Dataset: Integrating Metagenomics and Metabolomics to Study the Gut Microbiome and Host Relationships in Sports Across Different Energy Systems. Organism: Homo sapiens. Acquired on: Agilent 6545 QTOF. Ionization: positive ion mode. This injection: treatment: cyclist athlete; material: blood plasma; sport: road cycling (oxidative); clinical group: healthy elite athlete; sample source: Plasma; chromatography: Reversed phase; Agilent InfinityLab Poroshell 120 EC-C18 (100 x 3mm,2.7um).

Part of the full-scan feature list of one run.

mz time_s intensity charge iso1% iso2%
812.671 809 2.8e3 - - -
583.325 809 2.1e3 - - -
295.172 809 1.6e3 - - -
463.341 809 1.5e3 - - -
416.366 809 1.3e3 - - -
503.334 810 1.9e3 - - -
688.523 811 4.4e3 - - -
97.101 811 4.1e3 - - -
572.369 811 3.2e3 - - -
157.123 811 3.2e3 - - -
97.065 811 2.8e3 - - -
287.222 811 2.5e3 - - -
355.070 811 2.3e3 - - -
203.128 811 1.9e3 - - -
93.956 811 1.8e3 - - -
592.470 811 1.6e3 - - -
224.128 812 4.1e3 - - -
55.055 812 2.4e3 - - -
149.096 812 2.4e3 - - -
746.570 812 2.0e3 - - -
167.107 812 1.9e3 - - -
101.060 812 1.9e3 - - -
692.495 812 1.8e3 - - -
736.521 812 1.6e3 - - -
131.085 812 1.3e3 - - -
253.253 812 1.3e3 - - -
195.122 812 1.2e3 - - -
886.502 812 1.2e3 - - -
834.653 812 1.2e3 - - -
773.619 813 1.9e3 - - -
101.949 813 1.2e3 - - -
228.233 814 4.1e3 - - -
644.495 814 4.1e3 1 44 -
450.319 814 2.9e3 - - -
282.279 814 2.8e3 - - -
505.351 814 2.6e3 - - -
158.154 814 1.5e3 - - -
223.170 815 1.7e3 - - -
483.275 815 1.5e3 - - -
693.498 816 1.4e3 - - -
199.169 817 5.6e3 - - -
600.469 817 5.4e3 1 37 -
274.181 817 1.7e3 - - -
600.500 817 1.2e3 - - -
552.403 818 5.4e3 1 32 -
344.317 818 2.4e3 - - -
648.469 818 2.3e3 - - -
74.938 818 1.9e3 - - -
75.954 818 1.5e3 - - -
556.442 819 6.7e3 1 32 -
574.265 819 2.5e3 - - -
163.075 819 1.8e3 - - -
177.112 819 1.6e3 - - -
602.431 819 1.5e3 2 67 -
428.336 819 1.2e3 - - -
71.086 819 1.2e3 - - -
579.220 820 2.0e3 - - -
150.113 820 1.8e3 - - -
604.443 820 1.8e3 - - -
502.330 820 1.8e3 - - -
716.557 820 1.6e3 - - -
298.366 820 1.6e3 - - -
924.485 820 1.2e3 - - -
580.418 821 3.8e3 2 59 -
532.374 821 2.8e3 1 43 -
889.528 821 1.9e3 1 81 -
628.463 821 1.4e3 - - -
531.367 821 1.3e3 - - -
878.487 821 1.2e3 1 70 -
512.416 822 6.7e3 1 31 -
904.521 822 1.9e3 - - -
503.377 822 1.7e3 - - -
718.575 822 1.6e3 - - -
560.416 822 1.3e3 - - -
931.495 822 1.2e3 - - -
521.421 823 6.6e3 - - -
558.403 823 3.7e3 2 49 -
809.647 823 3.2e3 - - -
344.263 823 1.6e3 - - -
617.475 823 1.5e3 - - -
468.390 824 6.9e3 1 30 -
425.215 824 4.0e3 - - -
399.327 824 3.9e3 - - -
139.003 824 2.2e3 - - -
451.363 824 1.9e3 - - -
386.382 824 1.8e3 - - -
105.034 824 1.8e3 - - -
361.222 824 1.6e3 - - -
291.231 824 1.6e3 - - -
725.558 824 1.5e3 - - -
97.065 824 1.5e3 - - -
98.972 824 1.4e3 - - -
754.570 824 1.3e3 - - -
325.180 825 8.4e3 1 34 -
481.352 825 2.6e3 - - -
568.458 825 2.5e3 - - -
114.091 825 1.6e3 - - -
599.504 825 1.4e3 - - -
410.349 825 1.4e3 - - -
570.460 825 1.3e3 - - -
